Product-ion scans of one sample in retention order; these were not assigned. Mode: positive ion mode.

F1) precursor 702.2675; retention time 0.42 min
strong (>30%): 163.0599 362.0965
medium (5-30%): 145.0499 272.0646 281.0699 325.1135 343.1227 353.0912 363.0987 365.1049

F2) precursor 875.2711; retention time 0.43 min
strong (>30%): 362.0962
medium (5-30%): 363.0977 533.1560 533.6531
weak (<5%): 272.0655 281.0686 353.0914 364.1042 534.1550

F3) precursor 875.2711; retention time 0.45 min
strong (>30%): 362.0966
medium (5-30%): 363.1001 533.1559 533.6561
weak (<5%): 204.0880 272.0627 281.0740 353.0887 364.0993 534.1595

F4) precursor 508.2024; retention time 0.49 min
strong (>30%): 120.0812 166.0860
medium (5-30%): 121.0848 131.0491 149.0604 365.1035
weak (<5%): 138.0549 145.0519 163.0609 167.0908

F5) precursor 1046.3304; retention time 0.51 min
strong (>30%): 362.0954 533.1539
medium (5-30%): 163.0611 325.1137 343.1253 363.0986 365.1051 533.6556
weak (<5%): 366.1086 534.1599

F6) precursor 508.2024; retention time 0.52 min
strong (>30%): 120.0806 166.0862
medium (5-30%): 121.0831 138.0564 145.0484 204.0868 261.0258 365.1071
weak (<5%): 200.0407 435.1294

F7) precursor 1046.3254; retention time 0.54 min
strong (>30%): 362.0963 533.1536
medium (5-30%): 325.1108 343.1260 363.1021 365.1040 533.6571 534.1545
weak (<5%): 163.0588 366.1385

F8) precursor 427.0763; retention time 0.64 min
strong (>30%): 261.0319 279.0393
medium (5-30%): 152.9860 159.0041 177.0068 189.0058 195.0172 201.0092 280.0341 321.0482

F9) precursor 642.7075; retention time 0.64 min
strong (>30%): 362.0948
medium (5-30%): 263.0599 272.0633 281.0696 321.0421 332.0810 344.0929 353.0855 600.1802
weak (<5%): 204.0865

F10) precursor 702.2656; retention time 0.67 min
strong (>30%): 163.0600 357.2136 362.0974
medium (5-30%): 145.0502 240.1328 325.1172 353.0914 358.2133 363.1006 365.1040

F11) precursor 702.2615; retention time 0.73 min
strong (>30%): 163.0595 362.0968 365.1065
medium (5-30%): 127.0441 145.0496 240.1319 325.1154 343.1187 353.0926 357.2096

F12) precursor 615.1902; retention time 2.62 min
strong (>30%): 337.1035
medium (5-30%): 279.0875 301.0717 302.0746 323.0667 338.1080
weak (<5%): 317.0483 449.9011 530.0689 537.0419

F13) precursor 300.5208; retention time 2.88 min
strong (>30%): 197.1019 214.1287
medium (5-30%): 85.0817 115.0842 130.0896 138.0586 147.1144 169.1315 198.1059 285.2021

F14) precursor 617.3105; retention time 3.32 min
strong (>30%): 183.1480 321.2380 391.9722 415.9738 452.4329 460.7827 475.9918 477.9910 540.0086 558.0306

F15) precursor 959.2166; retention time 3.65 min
strong (>30%): 286.1764
medium (5-30%): 143.1201 183.1494 211.1457 287.1809 385.2447 729.3357 858.9209 859.6592 888.4223

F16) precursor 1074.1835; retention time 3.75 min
strong (>30%): 286.1750
medium (5-30%): 211.1492 245.1002 287.1817 288.1959 385.2387 386.2647 939.1484 940.0889 1074.1969

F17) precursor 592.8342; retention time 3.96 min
strong (>30%): 129.1011 217.1334 226.1198 244.1657 339.1994 341.1482 507.2306 582.3521 584.3387
medium (5-30%): 444.2403

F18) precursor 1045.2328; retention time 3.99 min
strong (>30%): 226.0811 243.1120 280.1665 372.1526 426.2338 645.3478 729.3995 783.4095 784.9452 862.4796

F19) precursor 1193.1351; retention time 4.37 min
strong (>30%): 138.0567 168.0670 204.0863 366.1393
medium (5-30%): 126.0549 169.1343 186.0776 325.1923 367.1416 397.2272

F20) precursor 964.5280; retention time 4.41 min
strong (>30%): 226.1173 328.1655 339.2023 341.1440 441.2505 454.2639 507.2260 906.9899 907.4877 964.5272

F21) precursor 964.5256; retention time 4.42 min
strong (>30%): 226.1194 339.2019 454.2647 507.2195 906.9901 964.5221
medium (5-30%): 328.1706 441.2565 508.2220 906.4883

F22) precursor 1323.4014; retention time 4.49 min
strong (>30%): 1323.4144
medium (5-30%): 197.1280 296.1942 325.1839 396.2192 424.2534 495.2941 509.3092 608.3790 721.4534

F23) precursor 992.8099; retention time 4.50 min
strong (>30%): 169.1340 197.1282 205.1187 280.1664 325.1882 572.3279 608.3770 721.4623 729.4028 862.4796

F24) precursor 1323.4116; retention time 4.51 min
strong (>30%): 1323.4143
medium (5-30%): 169.1337 197.1271 325.1859 396.2238 424.2577 495.2919 509.3075 608.3805 721.4659

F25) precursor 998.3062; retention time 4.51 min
strong (>30%): 169.1348 183.1488 197.1280 205.1164 211.1443 325.1868 448.2289 509.3043 608.3791 998.3078

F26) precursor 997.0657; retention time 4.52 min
strong (>30%): 169.1358 197.1287 205.1176 280.1651 325.1844 426.2370 448.2270 495.2879 572.3278 862.4719

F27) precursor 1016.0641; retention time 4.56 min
strong (>30%): 143.1168 169.1333 197.1271 205.1186 325.1862 396.2224 509.3076 572.3287 622.3927 862.4739

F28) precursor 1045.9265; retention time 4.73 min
strong (>30%): 136.0759 183.1494 211.1436 217.1327 226.1180 261.1208 268.1666 340.1653 410.2366 473.2404

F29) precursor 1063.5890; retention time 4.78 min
strong (>30%): 226.1200 345.1765 436.2582
medium (5-30%): 183.1474 198.1227 227.1180 305.1577 346.1797 697.3661 780.4227

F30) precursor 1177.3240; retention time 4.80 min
strong (>30%): 183.1474 211.1456 226.1188 268.1667 367.2339 465.2111 473.2357 566.3290 1071.5583 1072.0522

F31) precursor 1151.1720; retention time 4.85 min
strong (>30%): 183.1474 211.1443 226.1185 268.1650 340.1603 410.2384 437.2188 453.2457 584.3083 889.5460

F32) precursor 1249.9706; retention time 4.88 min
strong (>30%): 211.1442 226.1201 244.1677 268.1647 324.2299 410.2408 473.2363
medium (5-30%): 436.2513 965.0969 1167.6045

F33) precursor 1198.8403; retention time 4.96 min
strong (>30%): 183.1493 211.1457 226.1186 323.1723 327.1662 436.2555 469.2756 511.2877 687.3849 687.8818

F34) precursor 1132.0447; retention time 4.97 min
strong (>30%): 138.0547 183.1496 226.1193 366.1356 436.2575
medium (5-30%): 168.0642 204.0871 211.1442 323.1762 598.2998

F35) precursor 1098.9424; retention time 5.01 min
strong (>30%): 183.1487 211.1443 226.1193 323.1708 436.2528 470.2403
medium (5-30%): 327.1650 624.3727 640.8804 862.4834

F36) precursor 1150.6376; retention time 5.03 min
strong (>30%): 211.1441 226.1184 341.1829 436.2547 905.4840
medium (5-30%): 183.1488 323.1696 342.1873 533.3089 624.3674

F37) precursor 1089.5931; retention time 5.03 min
strong (>30%): 183.1494 211.1440 226.1181
medium (5-30%): 198.1222 226.1538 245.1277 323.1714 436.2552 453.2444 624.3671

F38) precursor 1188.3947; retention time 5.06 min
strong (>30%): 226.1182 341.1808 1172.1133 1172.6154
medium (5-30%): 183.1483 211.1441 227.1238 598.3038 640.3801 1171.6224

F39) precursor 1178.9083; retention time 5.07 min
strong (>30%): 226.1191 341.1814
medium (5-30%): 183.1494 198.1241 211.1447 323.1720 342.1855 436.2541 905.4877 1059.6201

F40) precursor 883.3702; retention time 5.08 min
strong (>30%): 226.1183
medium (5-30%): 183.1486 198.1237 211.1438 227.1214 323.1710 341.1810 436.2545 511.2860 624.3703

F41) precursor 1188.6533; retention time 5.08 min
strong (>30%): 226.1187 341.1802
medium (5-30%): 183.1467 211.1417 327.1648 436.2556 598.2990 1171.6045 1172.1008 1172.6168

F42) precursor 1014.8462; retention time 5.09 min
strong (>30%): 211.1433 226.1189
medium (5-30%): 183.1489 323.1711 327.1689 341.1800 436.2527 598.2996 640.3773 753.4396

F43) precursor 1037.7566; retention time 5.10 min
strong (>30%): 226.1191
medium (5-30%): 183.1498 197.1273 198.1229 211.1465 217.1317 227.1218 268.1701 323.1736 862.4858

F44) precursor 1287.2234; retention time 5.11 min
strong (>30%): 183.1508 211.1430 226.1200 436.2553 598.3013
medium (5-30%): 323.1713 408.2615 437.2565 624.3712 862.4728

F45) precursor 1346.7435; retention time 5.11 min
strong (>30%): 226.1192 323.1743 438.2342
medium (5-30%): 211.1451 327.1695 426.2422 436.2518 439.2332 551.3210 624.3745

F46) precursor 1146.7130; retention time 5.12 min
strong (>30%): 183.1516 211.1453 226.1195
medium (5-30%): 203.1214 323.1710 436.2576 453.2416 598.2990 624.3745 1143.6449

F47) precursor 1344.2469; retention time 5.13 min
strong (>30%): 438.2357
medium (5-30%): 226.1181 268.1272 286.1383 381.2079 399.2360 436.2598 440.2563 511.2879 624.3740

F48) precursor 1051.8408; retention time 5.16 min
strong (>30%): 155.1182 183.1496 197.1292 203.1212 211.1438 226.1184 323.1695 436.2533 624.3712
medium (5-30%): 110.0716

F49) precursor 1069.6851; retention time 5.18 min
strong (>30%): 110.0722 183.1489 211.1435 226.1177 323.1717 436.2538 624.3704
medium (5-30%): 198.1225 598.3063 640.3752

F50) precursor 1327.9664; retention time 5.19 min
strong (>30%): 211.1447 226.1192 268.1303 286.1392 323.1735 381.2126 399.2232 436.2563 511.2852 624.3737

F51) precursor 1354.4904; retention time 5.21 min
strong (>30%): 211.1411 226.1163 268.1652 367.2350 410.2383 465.2113 473.2404 566.3250 578.2952 1171.6161

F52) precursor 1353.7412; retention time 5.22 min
strong (>30%): 226.1171 367.2331 465.2113 473.2423 566.3267 578.2927 584.3076 1171.6119 1172.6230 1334.6719

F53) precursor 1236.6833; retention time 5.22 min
strong (>30%): 226.1181 341.1815
medium (5-30%): 268.1288 286.1392 323.1717 342.1865 381.2138 399.2231 436.2529 624.3740

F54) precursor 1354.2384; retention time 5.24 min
strong (>30%): 226.1186 244.1662 367.2354 410.2402 453.2423 465.2119 473.2406 566.3282 578.2996 1171.6089

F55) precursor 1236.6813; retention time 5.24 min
strong (>30%): 226.1179 341.1810
medium (5-30%): 268.1288 323.1716 342.1867 381.2115 399.2224 436.2580 905.4898 1059.6210

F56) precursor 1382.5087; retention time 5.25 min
strong (>30%): 183.1476 268.1658 410.2384 437.2157 480.3186 578.3028 584.3085 736.3605 1363.7344 1364.7345

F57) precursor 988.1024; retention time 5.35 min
strong (>30%): 183.1508 211.1431 226.1183 323.1689 327.1672 640.3788
medium (5-30%): 309.1552 448.2281 598.3040 640.8806

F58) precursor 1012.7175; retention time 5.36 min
strong (>30%): 183.1486 211.1440 226.1186
medium (5-30%): 136.0788 197.1287 198.1201 318.1467 341.1797 598.3029 624.3936

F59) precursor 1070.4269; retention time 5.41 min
strong (>30%): 211.1449 226.1189
medium (5-30%): 183.1498 198.1212 226.1534 323.1721 436.2513 453.2492 598.3007 624.3649

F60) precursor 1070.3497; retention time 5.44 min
strong (>30%): 226.1167 436.2601 624.3716
medium (5-30%): 183.1493 211.1436 323.1770 354.1758 440.2538 511.2912 572.3334

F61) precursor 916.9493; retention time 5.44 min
strong (>30%): 183.1499 211.1443 226.1169 640.3709
medium (5-30%): 226.1521 280.1647 309.1531 354.1783 598.3041 753.4495

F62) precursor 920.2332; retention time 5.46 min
strong (>30%): 183.1467 211.1440 226.1199 339.1994
medium (5-30%): 101.0722 198.1238 243.1410 436.2627 624.3685 631.3611

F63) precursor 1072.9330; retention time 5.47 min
strong (>30%): 183.1498 211.1447 226.1202 511.2833
medium (5-30%): 110.0717 198.1242 257.1243 323.1768 327.1714 354.1807

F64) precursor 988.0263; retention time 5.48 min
strong (>30%): 183.1474 211.1422 226.1189 436.2543 507.2241 511.2890
medium (5-30%): 323.1730 604.3331 624.3739 640.3817

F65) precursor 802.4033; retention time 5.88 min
strong (>30%): 337.2739
medium (5-30%): 101.0726 113.0689 135.1136 184.0725 220.0374 338.2799 556.3036 574.8558 766.3831

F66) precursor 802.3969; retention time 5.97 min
strong (>30%): 337.2733 556.3043
medium (5-30%): 152.0738 188.0903 220.0321 294.0704 338.2788 557.3068 586.3115 604.3220

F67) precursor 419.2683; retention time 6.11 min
strong (>30%): 247.1207 265.1317
medium (5-30%): 211.1011 229.1100 248.1248 266.1354 283.1433
weak (<5%): 230.1130 288.1515 419.2671

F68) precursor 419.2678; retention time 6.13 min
strong (>30%): 247.1216 265.1321
medium (5-30%): 211.1009 229.1115 266.1380 283.1446
weak (<5%): 248.1249 267.1445 371.2430 419.2679

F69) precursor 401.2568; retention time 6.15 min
strong (>30%): 247.1201 265.1321
medium (5-30%): 211.1006 229.1110 247.0831 248.1325 249.1496 266.1308 283.1393 309.1811

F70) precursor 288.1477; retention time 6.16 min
strong (>30%): 265.1317
medium (5-30%): 118.9444 167.0213 208.9364 211.0969 229.1126 231.0894 247.1223 266.1346 267.1331

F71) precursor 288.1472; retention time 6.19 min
strong (>30%): 211.0992 247.1201 265.1320
medium (5-30%): 146.0961 149.0071 163.0288 229.1108 243.0662 248.1205 283.1410

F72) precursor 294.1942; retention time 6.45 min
strong (>30%): 131.0004 167.0241 275.1543
medium (5-30%): 95.0849 118.9997 149.0120 223.0504 239.1325 257.1411 276.1527

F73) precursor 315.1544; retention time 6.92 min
strong (>30%): 275.1523 293.1641
medium (5-30%): 149.0579 205.0670 239.1328 257.1401 269.0838 271.1074 276.1519 309.1373

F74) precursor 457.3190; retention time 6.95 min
strong (>30%): 275.1530 293.1640
medium (5-30%): 239.1312 257.1428 276.1559 294.1656 311.1755
weak (<5%): 258.1440 277.1599 277.1857

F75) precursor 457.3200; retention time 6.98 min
strong (>30%): 275.1522 293.1627
medium (5-30%): 239.1309 257.1420 276.1547 277.1865 294.1668 311.1737
weak (<5%): 258.1454 277.1612

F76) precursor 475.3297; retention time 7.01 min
strong (>30%): 275.1527 293.1647
medium (5-30%): 239.1312 257.1416 276.1563 294.1683
weak (<5%): 311.1785 374.1207 457.3251 473.3446

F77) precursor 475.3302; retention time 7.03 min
strong (>30%): 275.1533 293.1638
medium (5-30%): 239.1305 257.1410 276.1603 311.1744 457.3212
weak (<5%): 277.1531 283.0555 294.1673

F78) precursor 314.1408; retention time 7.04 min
strong (>30%): 275.1528 293.1636
medium (5-30%): 105.0336 142.9775 149.0601 239.1317 255.1057 257.1431 271.0993 276.1546

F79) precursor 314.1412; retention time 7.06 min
strong (>30%): 275.1521 293.1611
medium (5-30%): 151.0187 179.0541 239.1310 257.1385 271.0990 276.1571 294.1651 311.1697

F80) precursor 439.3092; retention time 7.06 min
strong (>30%): 275.1534 293.1629
medium (5-30%): 239.1370 257.1419 257.1716 258.1512 276.1556 277.1492 294.1631 311.1771

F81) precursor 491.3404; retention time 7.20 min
strong (>30%): 283.1568 301.1684
medium (5-30%): 72.9601 195.0732 265.1514 302.1704 303.1846 342.1603 360.2146 417.1445

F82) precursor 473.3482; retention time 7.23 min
strong (>30%): 149.0093 167.0232 217.1267 223.0483 285.1753 303.1845 321.1923 322.2245 359.2097 377.2207

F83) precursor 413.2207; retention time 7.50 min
strong (>30%): 311.1908 329.1993
medium (5-30%): 163.0179 189.8675 291.1710 293.1755 294.1852 312.1901 330.2044
weak (<5%): 341.2371

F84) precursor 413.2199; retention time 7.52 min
strong (>30%): 293.1766 311.1873 329.2027
medium (5-30%): 111.1155 148.9762 312.1974 313.2000 330.2008 331.2049 337.1992

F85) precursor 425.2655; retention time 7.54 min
strong (>30%): 425.2689
medium (5-30%): 114.9644 117.0634 130.9996 151.0475 173.1207 186.9496 281.1433 333.1388 365.1913

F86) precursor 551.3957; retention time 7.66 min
strong (>30%): 167.0223 197.1175 337.2051 374.2567
medium (5-30%): 149.0123 206.1229 319.1938 338.2062 355.2168 374.7589

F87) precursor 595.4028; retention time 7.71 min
strong (>30%): 317.1785 335.1895
medium (5-30%): 318.1838 336.1943
weak (<5%): 245.0372 301.2055 319.1913 319.2253 320.2094 353.2039

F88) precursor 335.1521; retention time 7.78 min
strong (>30%): 317.1767
medium (5-30%): 112.9888 140.9854 146.9968 155.0018 167.0130 170.9955 189.0035 191.0005 318.1810

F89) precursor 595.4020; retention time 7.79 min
strong (>30%): 317.1799 335.1899
medium (5-30%): 318.1818 336.1935
weak (<5%): 123.1199 222.1279 301.2025 337.2020 353.1982 358.1961

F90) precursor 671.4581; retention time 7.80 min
strong (>30%): 317.1792 335.1883
medium (5-30%): 320.1931 336.1924 337.2036 338.2091 355.2153 393.2388 671.4597
weak (<5%): 353.2002

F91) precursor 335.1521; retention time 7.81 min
strong (>30%): 174.9901 189.0070 191.0005 317.1792
medium (5-30%): 140.9823 161.0098 295.1172 297.1335 318.1873 333.1533

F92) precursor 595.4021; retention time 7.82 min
strong (>30%): 317.1778 335.1877
medium (5-30%): 301.2073 318.1831 323.1940 331.2165 336.1940 349.2205
weak (<5%): 184.9495 248.8755

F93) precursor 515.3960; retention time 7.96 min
strong (>30%): 149.0120 167.0232 223.0482 231.1428 295.1957 313.2042 331.2185 350.2564 387.2410 405.2534

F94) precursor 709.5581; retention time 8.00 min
strong (>30%): 353.2665 379.2813
medium (5-30%): 354.2702 380.2852
weak (<5%): 231.1426 355.2640 363.2671 363.7614 377.2660 381.2871

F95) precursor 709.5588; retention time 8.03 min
strong (>30%): 353.2663 379.2814
medium (5-30%): 354.2693 380.2864
weak (<5%): 184.0717 231.1419 343.2009 355.2747 377.2741 381.2896

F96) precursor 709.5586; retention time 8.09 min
strong (>30%): 353.2663 379.2819
medium (5-30%): 354.2696 380.2859
weak (<5%): 355.2725 381.2899

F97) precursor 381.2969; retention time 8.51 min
strong (>30%): 131.0012 170.9950 174.9892 185.0096 187.0061 189.0058 199.0244 203.0214
medium (5-30%): 140.9859 153.0209

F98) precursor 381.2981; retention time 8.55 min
strong (>30%): 130.9999 149.0114 157.0155 170.9952 174.9896 185.0104 187.0076 189.0063 199.0270 203.0208

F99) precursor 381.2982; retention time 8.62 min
strong (>30%): 153.0213 157.0152 161.0111 170.9972 174.9891 185.0139 189.0052 199.0267 203.0217 381.2954

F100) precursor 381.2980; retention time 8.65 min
strong (>30%): 143.0007 170.9990 174.9893 185.0135 189.0044 199.0288
medium (5-30%): 130.9995 176.9871 181.0533 187.0069

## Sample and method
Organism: Homo sapiens
Instrument: maXis
Material: breast milk
Clinical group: healthy
Method: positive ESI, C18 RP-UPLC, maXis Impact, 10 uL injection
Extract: methanol-water (4:1)
MassIVE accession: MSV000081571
